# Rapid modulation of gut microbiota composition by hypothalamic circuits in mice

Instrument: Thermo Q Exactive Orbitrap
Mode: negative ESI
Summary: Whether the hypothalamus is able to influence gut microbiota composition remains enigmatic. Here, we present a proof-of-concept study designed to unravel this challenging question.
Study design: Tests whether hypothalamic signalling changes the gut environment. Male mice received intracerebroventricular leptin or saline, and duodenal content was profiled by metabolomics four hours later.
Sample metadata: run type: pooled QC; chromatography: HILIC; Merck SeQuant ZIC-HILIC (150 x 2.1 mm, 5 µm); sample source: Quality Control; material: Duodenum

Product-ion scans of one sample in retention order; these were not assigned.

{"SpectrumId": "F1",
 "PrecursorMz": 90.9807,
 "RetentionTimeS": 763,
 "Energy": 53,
 "peaks": {"54.111": 0.81,"60.523": 0.87,"78.852": 1.00}}

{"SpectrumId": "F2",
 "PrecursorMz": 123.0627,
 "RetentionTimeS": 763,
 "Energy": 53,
 "peaks": {"56.584": 0.19,"61.875": 0.19,"75.013": 0.29,"77.029": 1.00,"78.646": 0.24,"88.347": 0.25,"111.703": 0.24}}

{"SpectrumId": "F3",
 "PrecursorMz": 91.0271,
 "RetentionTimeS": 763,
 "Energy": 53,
 "peaks": {"57.488": 1.00,"67.461": 0.93,"77.092": 0.99}}

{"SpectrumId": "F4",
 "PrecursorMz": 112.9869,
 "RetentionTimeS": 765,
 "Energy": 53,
 "peaks": {"68.996": 1.00,"112.987": 0.04}}

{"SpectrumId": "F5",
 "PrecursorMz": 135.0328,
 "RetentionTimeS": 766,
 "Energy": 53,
 "peaks": {"65.015": 0.58,"75.009": 0.17,"89.026": 0.21,"92.026": 0.99,"103.072": 0.15,"135.032": 1.00}}

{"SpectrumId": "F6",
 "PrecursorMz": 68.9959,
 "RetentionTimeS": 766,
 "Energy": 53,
 "peaks": {"64.098": 0.93,"66.866": 1.00}}

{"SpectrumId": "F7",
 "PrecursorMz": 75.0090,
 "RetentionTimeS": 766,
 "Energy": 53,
 "peaks": {"52.574": 0.08,"59.317": 0.08,"69.573": 0.10,"69.742": 0.10,"75.009": 1.00}}

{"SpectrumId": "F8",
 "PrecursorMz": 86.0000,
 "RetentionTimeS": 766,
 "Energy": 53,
 "peaks": {"50.487": 0.14,"53.427": 0.12,"61.926": 0.13,"83.111": 0.15,"86.000": 1.00}}

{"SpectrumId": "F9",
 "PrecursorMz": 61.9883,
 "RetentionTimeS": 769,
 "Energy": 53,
 "peaks": {"61.988": 1.00}}

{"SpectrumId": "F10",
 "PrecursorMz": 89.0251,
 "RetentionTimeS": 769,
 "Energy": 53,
 "peaks": {"50.926": 0.03,"52.895": 0.03,"59.329": 0.03,"84.310": 0.03,"89.025": 1.00}}

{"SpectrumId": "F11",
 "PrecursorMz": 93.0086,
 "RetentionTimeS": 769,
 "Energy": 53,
 "peaks": {"65.015": 0.65,"90.090": 0.36,"93.010": 1.00}}

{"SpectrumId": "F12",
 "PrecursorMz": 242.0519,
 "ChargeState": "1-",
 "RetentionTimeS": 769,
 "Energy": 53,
 "peaks": {"61.988": 1.00}}

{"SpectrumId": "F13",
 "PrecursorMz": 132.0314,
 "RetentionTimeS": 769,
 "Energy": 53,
 "peaks": {"64.950": 0.16,"71.014": 0.32,"88.041": 1.00,"127.047": 0.21,"132.031": 0.52}}

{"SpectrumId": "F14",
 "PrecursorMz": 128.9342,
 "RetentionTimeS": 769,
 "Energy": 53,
 "peaks": {"53.071": 0.13,"84.944": 1.00,"115.585": 0.14}}

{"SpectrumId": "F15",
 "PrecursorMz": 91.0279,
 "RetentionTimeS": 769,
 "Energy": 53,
 "peaks": {"54.201": 0.71,"66.000": 0.99,"66.561": 1.00,"74.971": 0.90,"80.116": 0.96,"89.229": 0.92}}

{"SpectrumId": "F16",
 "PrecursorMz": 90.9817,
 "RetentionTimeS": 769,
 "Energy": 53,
 "peaks": {"58.374": 0.81,"62.114": 0.77,"73.383": 0.97,"79.657": 1.00,"86.713": 0.88}}

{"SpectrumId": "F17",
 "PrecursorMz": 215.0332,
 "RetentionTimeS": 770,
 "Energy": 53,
 "peaks": {"60.376": 0.05,"69.688": 0.07,"78.959": 1.00,"83.507": 0.06,"91.992": 0.07,"110.565": 0.07,"118.448": 0.07,"145.279": 0.07,"147.854": 0.07}}

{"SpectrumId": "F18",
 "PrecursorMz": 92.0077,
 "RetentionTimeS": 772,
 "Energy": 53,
 "peaks": {"50.372": 0.77,"52.073": 0.82,"53.377": 0.78,"56.267": 0.72,"61.121": 0.86,"78.474": 0.98,"84.307": 1.00}}

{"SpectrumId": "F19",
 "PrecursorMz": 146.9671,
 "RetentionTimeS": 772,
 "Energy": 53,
 "peaks": {"61.988": 1.00}}

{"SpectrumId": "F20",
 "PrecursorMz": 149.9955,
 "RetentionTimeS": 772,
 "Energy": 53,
 "peaks": {"51.375": 0.45,"57.406": 0.47,"60.467": 0.57,"91.990": 1.00,"93.517": 0.51,"149.996": 0.77}}

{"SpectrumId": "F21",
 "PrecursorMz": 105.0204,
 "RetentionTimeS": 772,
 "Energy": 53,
 "peaks": {"59.014": 1.00,"61.909": 0.12,"72.993": 0.11,"87.049": 0.12}}

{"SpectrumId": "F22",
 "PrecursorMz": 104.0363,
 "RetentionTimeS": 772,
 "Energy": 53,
 "peaks": {"50.534": 0.15,"72.009": 0.50,"74.025": 1.00,"75.403": 0.18,"97.246": 0.18,"97.597": 0.17,"104.037": 0.35}}

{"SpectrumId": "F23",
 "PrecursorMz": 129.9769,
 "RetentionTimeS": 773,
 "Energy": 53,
 "peaks": {"57.891": 0.05,"61.988": 1.00,"104.519": 0.05,"106.617": 0.06}}

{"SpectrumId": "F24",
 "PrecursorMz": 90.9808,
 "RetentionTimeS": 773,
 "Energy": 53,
 "peaks": {"54.698": 0.94,"59.906": 0.96,"78.214": 1.00}}

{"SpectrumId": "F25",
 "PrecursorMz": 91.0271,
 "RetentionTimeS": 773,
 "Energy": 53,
 "peaks": {"51.187": 0.96,"73.360": 0.95,"84.462": 0.96,"85.830": 1.00}}

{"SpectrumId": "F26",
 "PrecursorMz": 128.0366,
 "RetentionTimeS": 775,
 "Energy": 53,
 "peaks": {"63.278": 0.17,"70.095": 0.16,"87.338": 0.14,"91.776": 0.17,"91.989": 0.22,"105.822": 0.16,"109.810": 0.16,"128.037": 1.00}}

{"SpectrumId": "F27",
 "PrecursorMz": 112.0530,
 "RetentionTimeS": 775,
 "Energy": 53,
 "peaks": {"52.132": 0.04,"54.440": 0.04,"56.951": 0.05,"59.186": 0.04,"83.446": 0.05,"107.703": 0.05,"112.053": 1.00}}

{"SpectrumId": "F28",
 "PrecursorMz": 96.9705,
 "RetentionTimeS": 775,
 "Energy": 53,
 "peaks": {"78.959": 1.00,"96.971": 0.08}}

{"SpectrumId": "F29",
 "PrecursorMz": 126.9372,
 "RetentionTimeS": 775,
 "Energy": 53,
 "peaks": {"61.734": 0.10,"62.394": 0.09,"82.947": 1.00,"83.865": 0.10,"92.313": 0.09}}

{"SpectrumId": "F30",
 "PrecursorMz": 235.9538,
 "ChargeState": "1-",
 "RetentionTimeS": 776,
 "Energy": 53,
 "peaks": {"61.988": 1.00,"91.993": 0.03}}
